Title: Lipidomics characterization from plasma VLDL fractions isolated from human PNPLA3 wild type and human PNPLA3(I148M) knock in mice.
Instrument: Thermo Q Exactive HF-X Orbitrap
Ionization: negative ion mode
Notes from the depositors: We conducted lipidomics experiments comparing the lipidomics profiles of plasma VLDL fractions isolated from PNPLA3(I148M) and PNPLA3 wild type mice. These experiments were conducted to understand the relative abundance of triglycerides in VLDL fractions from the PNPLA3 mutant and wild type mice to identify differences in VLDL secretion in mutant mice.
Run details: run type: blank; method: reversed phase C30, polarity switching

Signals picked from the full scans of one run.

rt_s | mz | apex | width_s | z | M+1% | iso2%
5 | 1866.9390 | 2.5e5 | 8 | - | - | -
5 | 1534.9565 | 1.3e5 | 16 | - | - | -
5 | 1667.9579 | 1.2e5 | 5 | - | - | -
6 | 241.1197 | 1.1e5 | 15 | - | - | -
7 | 248.9448 | 2.2e5 | 5 | - | - | -
9 | 231.8851 | 8.3e4 | 7 | - | - | -
13 | 283.0552 | 1.3e5 | 12 | - | - | -
13 | 309.1075 | 9.6e4 | 10 | - | - | -
14 | 249.2200 | 1.4e5 | 9 | - | - | -
15 | 249.0082 | 1.7e5 | 9 | - | - | -
15 | 1434.9690 | 8.3e4 | 7 | - | - | -
16 | 236.1050 | 9.8e4 | 14 | - | - | -
24 | 249.0019 | 2.5e5 | 13 | - | - | -
24 | 224.8649 | 9.0e4 | 12 | - | - | -
26 | 249.0408 | 2.6e5 | 4 | - | - | -
27 | 1734.9464 | 9.2e4 | 22 | - | - | -
29 | 248.9493 | 1.6e5 | 20 | - | - | -
30 | 249.0047 | 2.3e5 | 23 | - | - | -
31 | 248.9449 | 2.5e5 | 10 | - | - | -
32 | 1166.9907 | 9.1e4 | 10 | - | - | -
38 | 224.8574 | 1.0e5 | 13 | - | - | -
43 | 241.1196 | 2.4e5 | 10 | - | - | -
43 | 309.1073 | 1.2e5 | 7 | - | - | -
45 | 283.0551 | 2.3e5 | 7 | - | - | -
45 | 222.0884 | 2.1e5 | 8 | - | - | -
45 | 224.8613 | 1.1e5 | 12 | - | - | -
45 | 255.1349 | 1.0e5 | 7 | - | - | -
45 | 209.0175 | 8.7e4 | 6 | - | - | -
46 | 236.1047 | 1.2e5 | 10 | - | - | -
46 | 505.1147 | 1.1e5 | 7 | - | - | -
48 | 1734.9481 | 8.4e4 | 6 | - | - | -
49 | 481.9238 | 1.2e5 | 20 | - | - | -
50 | 313.0721 | 9.5e4 | 7 | - | - | -
50 | 445.8337 | 8.8e4 | 24 | - | - | -
52 | 248.9452 | 1.6e5 | 11 | - | - | -
52 | 456.7974 | 1.1e5 | 20 | - | - | -
54 | 561.8780 | 1.0e5 | 14 | - | - | -
56 | 224.8951 | 1.9e5 | 19 | - | - | -
58 | 222.8975 | 2.2e5 | 28 | - | - | -
58 | 392.8198 | 1.6e5 | 39 | - | - | -
